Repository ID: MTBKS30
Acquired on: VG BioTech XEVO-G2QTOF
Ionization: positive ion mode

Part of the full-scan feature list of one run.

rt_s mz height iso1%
57 142.122 1.2e3 -
184 763.123 3.5e2 -
185 163.039 9.9e2 -
185 764.138 8.1e1 -
185 558.117 3.4e1 -
185 559.113 2.8e2 55
185 560.124 8.2e1 -
185 560.611 6.5e1 -
187 164.046 7.6e1 -
187 764.123 8.0e1 -
187 766.121 4.3e1 -
195 163.039 4.7e2 -
196 164.045 5.7e1 -
207 145.029 7.4e1 -
248 449.108 8.7e2 -
248 287.048 3.4e2 -
301 491.168 1.4e2 -
301 509.188 2.5e2 -
303 607.148 9.1e2 -
303 509.181 3.6e2 -
303 481.193 5.9e1 -
304 510.184 2.2e2 -
304 528.188 5.9e1 -
304 510.201 6.4e1 -
304 463.166 5.2e1 -
307 491.173 4.2e2 -
307 492.168 9.7e1 -
314 510.173 1.5e2 -
316 493.201 1.3e2 -
316 494.191 1.2e2 -
318 592.152 2.8e2 22
318 511.196 1.0e2 -
318 465.203 5.8e1 -
319 591.156 7.0e2 -
320 609.176 9.8e1 -
321 552.237 5.2e1 -
328 546.201 1.3e2 -
330 527.196 2.9e2 -
330 509.182 1.4e2 -
330 545.204 3.4e2 -
351 465.187 2.3e1 -
351 530.210 2.4e2 -
352 483.201 8.2e2 -
352 530.222 2.0e2 -
352 1140.350 6.1e1 -
352 1023.426 3.4e1 -
353 1137.368 6.6e2 -
353 1040.403 7.7e1 -
353 529.209 8.4e2 -
353 511.196 2.2e2 -
353 1139.378 1.9e2 49
353 1022.383 1.1e2 -
362 491.165 3.4e2 -
398 493.186 5.1e2 -
398 494.193 3.0e2 -
399 509.183 1.2e2 -
399 187.081 7.6e1 -
665 142.123 1.8e2 -
